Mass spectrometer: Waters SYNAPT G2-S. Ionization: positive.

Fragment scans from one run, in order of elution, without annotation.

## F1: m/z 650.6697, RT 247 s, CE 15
    644.999 100
    301.688 68
    613.039 65
    634.662 61
    331.209 58
    640.994 44
    644.671 44
    547.632 43
    645.017 39
    560.228 38
    289.033 37
    592.284 37
    399.710 36
    558.162 33
    645.331 33
    604.986 32
    467.978 31
    548.789 31
    617.861 31
    153.022 27
    418.069 27
    497.243 27

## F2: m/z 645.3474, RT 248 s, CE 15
    371.081 100
    611.259 59
    639.983 54
    466.094 49
    591.090 49
    261.120 47
    340.697 47
    355.969 47
    617.571 46
    640.321 46
    232.053 42
    423.051 37
    535.103 37
    624.329 37
    382.174 36
    272.093 34
    376.961 34
    469.132 34
    564.100 34
    359.143 32
    406.127 32
    453.083 32

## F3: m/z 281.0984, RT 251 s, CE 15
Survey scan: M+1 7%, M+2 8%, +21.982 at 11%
    153.024 100
    212.108 93
    200.986 91
    197.078 89
    121.001 82
    111.999 73
    191.067 71
    173.928 61
    132.906 59
    130.900 57
    247.773 57
    157.103 55
    202.032 54
    223.085 52
    262.892 50
    149.129 45
    196.943 43
    234.826 43
    190.077 41
    199.976 39
    209.871 38
    239.183 38

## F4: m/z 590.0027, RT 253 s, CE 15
    159.114 100
    347.930 55
    114.091 54
    486.300 51
    585.376 48
    243.284 44
    408.902 44
    185.059 38
    282.215 36
    536.645 36
    532.643 35
    450.264 34
    502.569 34
    471.446 33
    543.084 33
    559.572 31
    582.655 31
    170.967 29
    533.471 29
    584.225 29
    233.016 29
    278.077 29

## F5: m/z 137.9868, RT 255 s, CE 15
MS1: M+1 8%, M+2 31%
    115.054 100

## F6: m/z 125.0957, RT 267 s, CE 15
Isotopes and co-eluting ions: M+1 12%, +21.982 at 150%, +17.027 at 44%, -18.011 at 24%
    102.047 100

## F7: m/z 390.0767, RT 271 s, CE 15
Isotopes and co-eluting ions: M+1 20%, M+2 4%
    347.807 100
    149.020 58
    149.025 52
    109.982 49
    121.028 49
    233.081 48
    287.055 45
    150.023 42
    285.041 42
    316.135 42
    127.037 41
    278.121 40
    308.005 40
    215.068 38
    258.828 36
    375.098 36
    144.103 34
    212.939 33
    349.848 33
    122.030 32
    188.985 32
    244.034 30

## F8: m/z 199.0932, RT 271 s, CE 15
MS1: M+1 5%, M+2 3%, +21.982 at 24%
    101.060 100
    137.962 60
    133.033 40
    105.069 37
    130.907 33
    144.083 31
    183.080 26
    168.085 21
    106.046 21

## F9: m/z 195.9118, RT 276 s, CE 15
    128.060 100
    141.071 77
    118.918 75
    117.070 51
    165.065 49
    120.951 47
    156.993 44
    153.076 42
    172.080 37
    156.001 35
    136.933 30
    155.081 30
    106.990 26
    134.095 26

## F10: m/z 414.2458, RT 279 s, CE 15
    110.069 100
    237.109 98
    238.116 81
    239.040 62
    302.689 54
    183.996 51
    275.108 50
    251.046 49
    282.110 49
    298.096 46
    301.986 45
    216.022 44
    240.065 43
    249.837 42
    267.849 42
    140.063 39
    270.042 39
    198.152 38
    249.068 37
    161.001 36
    167.086 36
    299.026 36

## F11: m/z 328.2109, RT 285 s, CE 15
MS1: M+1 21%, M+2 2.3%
    209.871 100
    296.990 39
    229.879 36
    180.844 28
    228.882 27
    282.183 26
    319.727 25
    107.085 24
    317.244 22
    277.928 21
    243.112 20
    253.168 20
    227.882 19
    194.983 18
    296.180 18
    136.152 18
    236.853 18
    231.898 17
    277.701 17
    160.077 17
    163.188 16
    286.838 16

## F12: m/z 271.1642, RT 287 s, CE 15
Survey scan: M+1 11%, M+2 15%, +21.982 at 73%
    145.101 100
    163.881 91
    171.863 84
    132.900 82
    130.048 68
    168.922 64
    129.065 57
    246.833 57
    181.073 52
    194.867 52
    165.059 50
    252.039 45
    140.918 43
    152.062 43
    157.062 43
    187.076 43
    211.076 43
    225.153 43
    109.026 43
    115.057 41
    211.110 41
    167.918 41

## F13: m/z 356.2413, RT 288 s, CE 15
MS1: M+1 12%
    156.889 100
    253.124 90
    105.069 88
    124.125 80
    173.061 71
    182.120 71
    270.085 64
    144.959 58
    250.846 58
    276.216 56
    160.108 49
    324.175 49
    293.166 47
    107.088 46
    144.103 46
    197.055 44
    218.094 41
    230.850 41
    296.798 39
    338.073 39
    155.963 37
    189.869 37

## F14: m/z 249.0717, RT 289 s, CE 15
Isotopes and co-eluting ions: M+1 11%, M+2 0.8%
    149.906 100
    150.913 32
    167.917 30
    207.111 22
    180.022 20
    103.896 20
    132.904 18
    151.008 18
    175.041 17
    201.849 16
    120.077 15
    155.000 14
    232.858 14
    187.067 13
    219.051 12
    151.920 12
    110.134 11
    189.054 11
    231.008 11
    133.142 10
    118.147 10
    133.048 9

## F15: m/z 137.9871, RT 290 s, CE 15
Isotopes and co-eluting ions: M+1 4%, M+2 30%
    123.840 100
    115.914 61

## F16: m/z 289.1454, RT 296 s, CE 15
    128.887 100
    185.124 84
    192.996 71
    163.990 69
    134.016 67
    160.085 62
    180.830 60
    133.980 58
    149.906 56
    214.009 56
    159.090 51
    119.018 49
    216.060 49
    158.093 47
    161.094 42
    176.011 42
    184.918 42
    193.108 42
    230.874 42
    247.072 39
    143.033 38
    214.068 38

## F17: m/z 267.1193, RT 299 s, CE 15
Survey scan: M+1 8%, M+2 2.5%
    156.889 100
    148.926 83
    163.074 83
    211.080 79
    250.221 74
    267.120 69
    132.902 66
    248.131 66
    152.076 64
    230.964 62
    184.883 60
    189.034 55
    148.114 51
    186.019 45
    226.081 43
    250.139 43
    133.089 42
    105.072 42
    133.909 40
    167.084 40
    178.072 40
    143.001 38

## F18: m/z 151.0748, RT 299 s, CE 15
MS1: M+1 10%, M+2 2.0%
    151.077 100
    113.962 97
    123.081 63
    109.062 50

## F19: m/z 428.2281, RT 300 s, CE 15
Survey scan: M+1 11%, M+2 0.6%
    428.228 100
    354.669 12
    375.732 11
    121.888 11
    358.763 10
    409.850 10
    135.078 10
    180.099 9
    360.073 8
    403.047 8
    253.136 7
    201.797 7
    327.868 7
    234.764 7
    242.063 7
    273.830 6
    305.080 6
    355.047 6
    421.278 6
    210.995 6
    346.745 6
    152.174 6

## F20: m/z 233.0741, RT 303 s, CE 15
    132.903 100
    149.904 46
    133.911 31
    171.079 30
    149.909 23
    168.925 23
    177.923 23
    134.989 20
    105.045 20
    145.092 19
    195.906 19
    133.902 19
    136.083 19
    141.067 18
    151.920 17
    173.927 16
    190.006 14
    197.901 14
    148.071 14
    165.067 14
    177.078 14
    205.065 14

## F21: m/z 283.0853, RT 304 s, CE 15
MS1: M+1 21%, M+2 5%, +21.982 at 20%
    132.970 100
    190.829 97
    223.077 76
    198.929 70
    189.847 68
    214.909 65
    158.105 62
    197.082 59
    244.998 57
    265.100 54
    114.986 51
    201.920 51
    238.106 51
    247.137 51
    267.172 51
    230.834 49
    245.895 48
    172.862 48
    187.106 43
    115.054 41
    122.954 41
    141.023 41

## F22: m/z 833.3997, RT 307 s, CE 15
    707.736 100
    496.687 81
    688.295 61
    672.834 58
    734.658 53
    467.340 47
    784.311 47
    823.377 45
    482.871 42
    413.030 40
    377.763 39
    467.917 39
    364.164 37
    540.288 35
    713.142 35
    625.103 34
    483.148 31
    561.765 31
    594.985 31
    673.298 29
    438.735 27
    687.301 27

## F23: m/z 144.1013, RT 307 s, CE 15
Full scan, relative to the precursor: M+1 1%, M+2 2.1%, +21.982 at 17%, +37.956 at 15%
    144.102 100
    103.054 29

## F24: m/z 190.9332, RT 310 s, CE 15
    173.137 100
    153.911 90
    111.007 72
    132.902 72
    135.045 62
    177.792 49
    149.060 36

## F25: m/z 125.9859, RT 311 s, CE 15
    125.073 100

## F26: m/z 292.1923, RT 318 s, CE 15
    116.060 100
    175.973 67
    170.988 58
    127.966 53
    187.923 51
    161.098 46
    226.860 42
    128.871 40
    129.072 37
    152.060 37
    213.861 37
    162.833 35
    122.991 33
    204.812 33
    233.107 33
    131.082 32
    219.101 30
    131.087 26
    192.018 26
    210.986 26
    219.009 26
    275.823 26

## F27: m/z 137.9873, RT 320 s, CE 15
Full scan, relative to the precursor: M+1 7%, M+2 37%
    112.089 100
    134.927 83
    115.026 75
    114.130 67
    101.981 62

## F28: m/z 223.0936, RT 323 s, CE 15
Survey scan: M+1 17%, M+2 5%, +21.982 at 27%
    147.912 100
    167.915 100
    104.957 87
    160.092 87
    150.914 77
    140.922 70
    122.060 63
    155.086 63
    149.061 57
    156.887 53
    157.099 50
    135.094 47

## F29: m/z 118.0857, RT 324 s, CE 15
    118.083 100

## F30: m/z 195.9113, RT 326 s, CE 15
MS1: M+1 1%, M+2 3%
    106.991 100
    138.050 94
    129.068 83
    160.113 75
    182.067 72
    136.053 67
    165.067 62
    127.053 61
    165.072 56
    149.057 56
    155.058 52
    120.950 47
    112.049 39
    115.962 39

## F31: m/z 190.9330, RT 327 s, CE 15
    138.065 100
    189.090 34
    106.062 32
    114.016 32
    107.084 30
    163.073 30
    150.914 25
    123.083 25
    150.014 24
    156.086 21
    147.065 18
    161.060 16
    189.074 16
    107.049 15

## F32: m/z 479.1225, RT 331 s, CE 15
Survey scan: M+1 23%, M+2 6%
    228.146 100
    281.166 71
    258.101 56
    442.070 54
    125.058 49
    279.121 43
    355.158 43
    335.907 42
    195.114 41
    167.058 39
    305.371 38
    214.167 34
    232.062 34
    422.105 33
    406.083 32
    284.004 30
    181.068 29
    422.089 28
    142.078 28
    262.024 27
    303.895 27
    122.986 25

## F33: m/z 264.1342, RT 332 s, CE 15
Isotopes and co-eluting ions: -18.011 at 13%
    147.102 100
    156.889 95
    107.084 77
    170.057 66
    153.057 59
    148.085 45
    173.094 45
    132.904 44
    152.919 38
    132.079 36
    168.925 36
    218.088 36
    156.885 34
    156.895 34
    151.923 33
    174.104 33
    150.914 32
    167.038 30
    133.149 29
    203.086 29
    245.116 29
    152.902 28

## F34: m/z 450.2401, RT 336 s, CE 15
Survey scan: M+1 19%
    450.241 100
    423.667 3
    284.837 3
    310.966 3
    444.186 3
    379.824 3
    271.092 3
    331.990 3
    418.987 2
    169.980 2
    431.982 2
    440.672 2
    291.236 2
    413.134 2
    424.131 2
    174.088 2
    300.344 2
    348.793 2
    367.676 2
    163.123 2
    416.353 2
    277.144 2

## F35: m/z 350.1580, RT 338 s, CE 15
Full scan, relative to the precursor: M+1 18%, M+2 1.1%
    193.106 100
    125.023 86
    259.151 64
    132.056 59
    293.138 58
    195.961 52
    307.162 51
    129.071 47
    275.021 47
    261.050 46
    131.133 44
    176.896 42
    147.981 41
    170.990 41
    207.064 37
    224.250 37
    226.968 36
    289.857 36
    202.968 35
    133.904 32
    208.068 32
    211.871 32

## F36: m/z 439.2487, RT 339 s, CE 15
    208.043 100
    185.998 98
    304.776 90
    203.017 82
    319.779 75
    183.077 73
    254.002 65
    281.082 65
    301.107 65
    150.035 63
    354.823 63
    325.381 59
    398.782 57
    158.072 53
    303.049 53
    394.152 53
    188.997 51
    250.827 51
    142.941 49
    147.078 49
    260.989 49
    272.037 49

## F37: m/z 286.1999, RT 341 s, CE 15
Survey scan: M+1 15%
    209.873 100
    100.029 76
    286.199 74
    218.977 71
    199.820 70
    130.912 60
    137.058 59
    283.052 57
    193.915 56
    122.073 55
    144.101 55
    236.125 52
    169.061 48
    145.101 46
    189.001 46
    240.069 45
    183.117 43
    217.097 41
    225.126 41
    144.131 40
    175.953 38
    271.997 38

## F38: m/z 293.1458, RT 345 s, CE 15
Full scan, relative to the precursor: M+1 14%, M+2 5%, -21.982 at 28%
    293.143 100
    170.066 31
    138.138 28
    218.150 27
    201.042 25
    137.954 25
    155.086 23
    198.942 22
    142.062 20
    151.077 20
    190.882 20
    122.161 19
    182.059 19
    203.145 17
    169.061 17
    281.241 17
    210.123 16
    119.088 15
    245.967 15
    286.856 15
    151.046 15
    122.950 14

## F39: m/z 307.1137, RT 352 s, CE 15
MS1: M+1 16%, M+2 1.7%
    209.874 100
    195.080 32
    155.083 32
    178.078 27
    145.099 27
    137.060 23
    115.053 21
    227.885 21
    141.071 20
    235.108 14
    129.905 14
    249.125 14
    177.093 13
    192.089 13
    143.084 12
    147.044 12
    241.095 12
    128.041 11
    131.049 11
    205.098 11
    196.087 11
    225.893 11

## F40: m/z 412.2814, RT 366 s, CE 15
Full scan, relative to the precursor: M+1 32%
    235.129 100
    237.145 44
    105.035 36
    217.958 32
    143.087 27
    268.181 27
    182.156 26
    213.166 25
    262.029 25
    112.083 24
    389.734 24
    109.982 22
    267.032 22
    119.082 21
    274.074 21
    150.042 20
    175.078 20
    236.132 20
    351.048 20
    149.132 20
    151.077 20
    211.148 19

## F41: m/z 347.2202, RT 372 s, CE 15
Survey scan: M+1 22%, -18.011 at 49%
    181.062 100
    120.080 89
    155.087 83
    163.990 83
    187.153 81
    301.178 72
    159.079 69
    270.196 69
    128.059 66
    133.980 64
    209.042 64
    147.079 62
    191.036 53
    267.029 53
    334.104 53
    176.045 52
    199.963 52
    241.967 52
    333.169 50
    141.071 48
    166.979 48
    145.104 47

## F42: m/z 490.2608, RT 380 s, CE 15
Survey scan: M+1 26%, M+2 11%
    490.263 100
    317.133 84
    317.102 50
    175.050 42
    490.254 32
    299.172 21
    318.136 16
    169.119 14
    113.026 13
    165.092 11
    272.086 11
    317.183 11
    255.157 10
    245.061 10
    317.085 10
    316.121 9
    288.155 8
    261.062 8
    153.059 8
    120.083 8
    318.087 8
    432.195 7

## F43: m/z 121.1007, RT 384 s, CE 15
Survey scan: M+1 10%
    114.461 100

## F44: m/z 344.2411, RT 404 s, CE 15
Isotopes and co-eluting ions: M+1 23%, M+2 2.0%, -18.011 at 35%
    344.240 100
    182.072 95
    184.064 92
    181.068 88
    213.114 88
    167.057 64
    206.118 64
    186.089 61
    187.031 58
    259.177 56
    167.088 55
    256.103 55
    131.071 54
    107.050 53
    329.215 53
    188.105 47
    250.045 47
    255.071 47
    144.104 45
    234.953 45
    192.174 44
    198.096 44

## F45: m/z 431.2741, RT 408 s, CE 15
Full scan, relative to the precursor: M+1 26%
    133.101 100
    189.951 99
    185.134 98
    172.121 92
    333.131 90
    146.105 86
    201.093 86
    185.129 84
    171.943 84
    209.045 84
    299.172 82
    221.188 80
    254.196 78
    186.142 76
    119.082 74
    149.945 69
    149.974 69
    251.829 69
    290.778 67
    256.147 65
    295.016 65
    123.009 63

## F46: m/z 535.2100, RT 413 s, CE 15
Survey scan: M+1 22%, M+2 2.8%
    359.253 100
    360.257 30
    361.235 11
    361.203 6
    360.221 5
    359.219 5
    175.145 5
    359.180 4
    149.132 4
    272.125 3
    358.277 3
    229.127 3
    145.099 3
    163.149 3
    341.241 3
    322.262 3
    363.254 3
    354.240 3
    162.995 3
    360.738 2
    179.021 2
    303.874 2

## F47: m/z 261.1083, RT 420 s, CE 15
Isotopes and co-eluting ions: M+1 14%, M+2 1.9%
    179.084 100
    188.107 97
    190.062 97
    119.088 91
    159.118 82
    205.157 68
    129.063 65
    220.132 59
    122.076 56
    151.920 56
    219.174 56
    106.065 53
    121.100 53
    156.982 53
    209.113 53
    150.915 47
    225.021 47
    103.056 47
    132.829 44
    134.037 44
    151.087 44
    207.129 44

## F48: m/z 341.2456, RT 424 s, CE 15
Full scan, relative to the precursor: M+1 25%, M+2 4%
    171.114 100
    167.085 89
    103.052 80
    161.132 80
    145.965 68
    254.203 68
    163.144 65
    249.158 65
    117.067 61
    141.068 61
    277.076 58
    283.270 58
    182.111 53
    133.076 52
    129.077 50
    225.056 48
    306.208 45
    120.079 44
    143.056 44
    135.118 44
    105.069 42
    238.163 42

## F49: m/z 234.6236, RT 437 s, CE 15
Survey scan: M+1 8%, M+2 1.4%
    194.909 100
    132.078 85
    128.064 61
    181.086 61
    133.912 57
    122.974 57
    144.055 54
    146.097 52
    165.921 50
    154.904 48
    177.924 46
    153.957 43
    116.060 41
    132.902 37
    195.142 37
    124.090 28
    156.895 28
    181.101 28
    192.092 28

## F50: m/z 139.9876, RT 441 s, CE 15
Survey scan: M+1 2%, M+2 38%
    100.955 100

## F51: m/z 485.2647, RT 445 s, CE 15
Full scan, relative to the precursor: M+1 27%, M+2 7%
    365.135 100
    212.067 71
    351.104 71
    180.895 63
    267.038 57
    152.991 45
    201.150 42
    268.821 40
    328.380 40
    449.782 40
    108.908 39
    117.067 37
    231.967 37
    123.972 34
    444.130 34
    191.143 33
    241.103 33
    249.122 31
    279.069 31
    360.752 31
    224.883 30
    331.008 28

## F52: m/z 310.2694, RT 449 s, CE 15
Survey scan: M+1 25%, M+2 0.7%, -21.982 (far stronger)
    250.899 100
    210.876 88
    210.883 76
    185.132 74
    298.147 72
    195.101 60
    223.108 60
    263.808 60
    192.871 51
    242.122 51
    283.174 51
    212.881 49
    294.221 47
    169.095 44
    171.860 42
    264.149 39
    148.955 35
    209.873 35
    250.171 35
    115.049 33
    144.179 33
    183.907 33

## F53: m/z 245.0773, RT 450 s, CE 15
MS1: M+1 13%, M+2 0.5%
    128.979 100
    223.965 96
    176.037 93
    143.174 87
    211.089 87
    201.049 82
    169.999 80
    173.026 78
    179.881 78
    171.053 73
    166.841 71
    111.104 64
    232.988 64
    105.071 62
    201.185 62
    232.146 58
    177.145 56
    225.266 56
    176.219 53
    190.076 53
    183.113 51
    133.823 49

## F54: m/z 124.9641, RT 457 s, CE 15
    124.082 100

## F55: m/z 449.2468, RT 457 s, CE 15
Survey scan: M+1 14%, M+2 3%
    449.250 100
    235.925 36
    431.237 29
    338.036 26
    347.034 20
    337.022 19
    217.801 18
    371.162 17
    223.976 15
    257.811 15
    272.201 15
    136.987 15
    203.021 14
    313.093 14
    366.144 13
    155.085 12
    179.040 12
    339.714 12
    220.967 11
    250.136 11
    338.090 10
    439.696 10

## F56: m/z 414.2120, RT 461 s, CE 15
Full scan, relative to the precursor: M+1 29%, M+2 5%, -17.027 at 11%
    414.213 100
    278.072 1
    293.084 1
    279.226 1
    296.998 1
    220.805 1
    323.214 1
    231.152 1
    371.171 1

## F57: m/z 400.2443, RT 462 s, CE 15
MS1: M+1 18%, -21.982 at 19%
    400.245 100
    335.719 15
    369.770 12
    296.283 12
    314.702 12
    346.236 12
    214.924 11
    303.713 11
    275.214 11
    296.301 11
    137.169 10
    359.881 10
    380.872 10
    284.268 9
    326.829 9
    377.981 9
    335.006 9
    359.274 9
    124.928 9
    387.937 9
    390.080 9
    147.100 8

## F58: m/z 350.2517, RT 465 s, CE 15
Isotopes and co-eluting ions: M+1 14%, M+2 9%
    309.098 100
    271.088 88
    116.056 83
    117.086 75
    115.057 69
    228.844 67
    115.141 65
    158.900 54
    350.249 50
    115.021 40
    115.092 40
    227.799 38
    262.167 38
    173.051 35
    220.027 33
    149.060 31
    171.120 31
    232.826 31
    271.793 31
    131.084 29

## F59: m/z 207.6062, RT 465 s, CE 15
    124.961 100
    132.996 100
    119.083 76
    128.956 60
    115.963 52
    193.062 50
    100.956 42
    111.081 39
    148.987 39

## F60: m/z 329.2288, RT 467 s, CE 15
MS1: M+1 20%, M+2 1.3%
    329.231 100
    284.198 44
    277.349 27
    148.039 23
    247.859 22
    298.758 22
    198.031 21
    192.237 21
    177.026 20
    227.061 18
    226.044 18
    223.139 17
    178.878 17
    289.855 16
    148.087 15
    181.963 14
    182.796 14
    187.028 14
    231.831 14
    296.692 14
    323.173 14
    226.778 14

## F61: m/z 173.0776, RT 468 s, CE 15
    128.064 100
    159.100 66
    119.068 63
    115.053 54
    118.060 43
    132.056 40

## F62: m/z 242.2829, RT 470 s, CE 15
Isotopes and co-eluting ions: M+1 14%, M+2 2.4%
    242.280 100
    215.812 92
    146.032 85
    108.053 63
    141.071 62
    194.152 62
    203.019 62
    139.937 60
    169.946 60
    141.046 58
    173.110 56
    129.851 52
    117.961 50
    115.090 46
    145.062 46
    155.969 44
    130.103 44
    140.957 42
    222.744 40
    229.802 40
    137.845 38
    183.090 38

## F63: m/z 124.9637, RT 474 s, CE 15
    107.063 100
